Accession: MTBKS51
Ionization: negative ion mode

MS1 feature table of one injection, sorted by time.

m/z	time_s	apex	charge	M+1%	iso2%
170.835	656	2.0e1	-	-	-
183.016	656	1.4e1	-	-	-
337.206	656	5.1e0	-	-	-
127.875	656	2.3e1	-	-	-
162.987	656	1.2e1	-	-	-
134.997	656	9.1e0	-	-	-
164.845	656	7.1e0	-	-	-
100.933	657	3.0e1	-	-	-
405.278	657	2.0e1	-	-	-
114.939	657	1.5e1	-	-	-
200.863	657	8.7e0	-	-	-
205.840	657	7.3e0	-	-	-
113.927	657	5.1e0	-	-	-
339.204	658	1.6e1	-	-	-
125.930	658	1.3e1	-	-	-
187.978	658	6.1e0	-	-	-
102.952	658	2.2e1	-	-	-
199.860	658	1.2e1	-	-	-
206.968	659	1.1e1	-	-	-
197.810	659	2.9e1	-	-	-
125.876	660	3.6e1	-	-	-
162.846	660	2.3e1	-	-	-
265.155	660	1.8e1	-	-	-
406.287	660	8.1e0	-	-	-
164.840	661	9.1e0	-	-	-
126.935	661	4.1e0	-	-	-
167.873	661	5.1e0	-	-	-
405.268	662	2.9e1	-	-	-
170.838	662	1.9e1	-	-	-
287.792	662	5.1e0	-	-	-
176.832	662	5.1e0	-	-	-
122.896	663	9.1e0	-	-	-
198.876	663	6.1e0	-	-	-
162.989	664	9.6e0	-	-	-
178.978	664	1.1e1	-	-	-
195.816	665	2.3e1	-	-	-
172.831	665	1.8e1	-	-	-
164.842	665	1.2e1	-	-	-
163.867	665	1.1e1	-	-	-
160.846	666	3.1e1	-	-	-
170.833	666	2.6e1	-	-	-
102.947	666	2.5e1	-	-	-
151.881	666	6.9e0	-	-	-
272.795	666	6.7e0	-	-	-
168.841	667	1.5e1	-	-	-
172.835	667	1.8e1	-	-	-
207.838	667	1.1e1	-	-	-
134.900	668	2.5e1	-	-	-
103.922	668	1.3e1	-	-	-
117.930	668	2.6e1	-	-	-
161.863	668	1.3e1	-	-	-
146.937	668	1.2e1	-	-	-
197.809	669	2.5e1	-	-	-
173.877	669	1.6e1	-	-	-
112.989	669	1.1e1	-	-	-
162.980	669	1.0e1	-	-	-
125.931	669	1.5e1	-	-	-
123.900	669	7.1e0	-	-	-
232.830	670	3.0e0	-	-	-
199.811	671	1.7e1	-	-	-
183.017	672	1.3e1	-	-	-
153.876	672	9.5e0	-	-	-
117.926	673	2.3e1	-	-	-
162.985	673	1.2e1	-	-	-
157.859	673	5.1e0	-	-	-
160.848	673	2.8e1	-	-	-
100.930	673	2.4e1	-	-	-
103.925	673	1.1e1	-	-	-
206.976	674	1.7e1	-	-	-
311.181	674	6.1e0	-	-	-
118.993	674	8.5e0	-	-	-
199.804	675	1.4e1	-	-	-
160.844	675	3.0e1	-	-	-
143.867	675	1.3e1	-	-	-
200.858	675	8.8e0	-	-	-
129.869	675	7.1e0	-	-	-
112.979	675	4.1e0	-	-	-
127.871	676	1.9e1	-	-	-
297.158	676	2.5e1	-	-	-
207.836	677	1.4e1	-	-	-
199.852	677	1.4e1	-	-	-
146.938	677	1.0e1	-	-	-
216.866	677	7.8e0	-	-	-
118.934	677	7.1e0	-	-	-
125.876	678	3.6e1	-	-	-
117.930	678	2.9e1	-	-	-
195.819	678	2.1e1	-	-	-
168.838	678	1.7e1	-	-	-
172.831	678	1.5e1	-	-	-
160.840	679	2.5e1	-	-	-
141.870	679	1.1e1	-	-	-
100.934	679	3.2e1	-	-	-
127.875	679	2.2e1	-	-	-
159.869	679	1.4e1	-	-	-
339.207	679	1.2e1	-	-	-
103.921	679	1.2e1	-	-	-
101.933	680	9.8e0	-	-	-
162.844	680	2.5e1	-	-	-
177.845	680	1.0e1	-	-	-
137.901	680	3.0e0	-	-	-
112.986	682	7.1e0	-	-	-
197.811	683	3.0e1	-	-	-
134.895	683	2.4e1	-	-	-
179.844	683	6.1e0	-	-	-
195.814	684	2.3e1	-	-	-
162.983	684	1.6e1	-	-	-
114.936	684	1.1e1	-	-	-
128.932	684	4.1e0	-	-	-
102.949	684	2.7e1	-	-	-
172.833	684	2.0e1	-	-	-
136.891	684	8.1e0	-	-	-
143.872	684	8.0e0	-	-	-
141.870	685	1.6e1	-	-	-
277.145	685	5.1e0	-	-	-
129.870	685	5.1e0	-	-	-
160.847	685	2.6e1	-	-	-
183.012	685	9.0e0	-	-	-
127.876	686	2.5e1	-	-	-
225.810	686	3.1e0	-	-	-
144.924	687	1.2e1	-	-	-
155.864	687	1.1e1	-	-	-
277.142	688	8.1e0	-	-	-
178.862	688	3.7e0	-	-	-
174.880	689	6.8e0	-	-	-
117.930	689	3.1e1	-	-	-
405.270	689	2.6e1	-	-	-
173.871	690	9.1e0	-	-	-
153.878	690	9.1e0	-	-	-
134.991	690	6.1e0	-	-	-
200.870	691	4.1e0	-	-	-
171.901	691	6.8e0	-	-	-
135.898	691	5.4e0	-	-	-
195.814	692	2.3e1	-	-	-
114.935	692	1.6e1	-	-	-
134.899	693	2.5e1	-	-	-
146.942	693	1.1e1	-	-	-
542.722	693	4.1e0	-	-	-
103.922	694	1.5e1	-	-	-
217.865	694	7.4e0	-	-	-
122.898	694	7.1e0	-	-	-
160.844	694	3.2e1	-	-	-
311.171	694	1.1e1	-	-	-
101.937	694	6.4e0	-	-	-
145.933	694	6.3e0	-	-	-
112.987	695	8.1e0	-	-	-
141.872	695	8.1e0	-	-	-
128.884	695	3.0e0	-	-	-
127.873	696	2.1e1	-	-	-
174.874	696	9.9e0	-	-	-
161.869	697	1.9e1	-	-	-
162.987	697	1.3e1	-	-	-
187.979	697	4.7e0	-	-	-
183.022	698	7.7e0	-	-	-
173.873	698	1.3e1	-	-	-
195.812	699	1.7e1	-	-	-
206.834	699	5.1e0	-	-	-
206.979	699	1.3e1	-	-	-
159.872	699	8.1e0	-	-	-
135.894	699	6.1e0	-	-	-
118.933	700	1.1e1	-	-	-
127.876	700	2.0e1	-	-	-
205.842	700	8.1e0	-	-	-
134.986	700	7.1e0	-	-	-
137.010	701	3.2e1	-	-	-
136.894	701	1.4e1	-	-	-
170.839	701	2.0e1	-	-	-
141.873	701	8.8e0	-	-	-
144.915	701	6.1e0	-	-	-
100.932	702	3.6e1	-	-	-
150.904	702	4.1e0	-	-	-
197.810	703	3.0e1	-	-	-
297.158	703	2.9e1	-	-	-
216.847	703	1.0e1	-	-	-
134.897	704	2.5e1	-	-	-
127.872	704	2.5e1	-	-	-
297.150	704	2.3e1	-	-	-
177.849	704	8.1e0	-	-	-
129.873	704	4.1e0	-	-	-
125.875	704	3.3e1	-	-	-
124.891	704	4.1e0	-	-	-
174.870	705	1.2e1	-	-	-
157.866	705	1.0e1	-	-	-
141.868	706	9.1e0	-	-	-
405.270	706	3.4e1	-	-	-
174.834	706	1.2e1	-	-	-
172.833	707	2.5e1	-	-	-
127.875	707	2.2e1	-	-	-
113.931	707	8.1e0	-	-	-
325.185	707	7.1e0	-	-	-
162.842	708	2.7e1	-	-	-
195.816	708	2.7e1	-	-	-
162.985	708	1.1e1	-	-	-
118.992	708	1.1e1	-	-	-
505.255	709	6.1e0	-	-	-
207.840	709	1.0e1	-	-	-
161.864	709	1.0e1	-	-	-
159.864	709	8.0e0	-	-	-
134.897	710	2.7e1	-	-	-
145.939	710	5.1e0	-	-	-
101.937	710	1.0e1	-	-	-
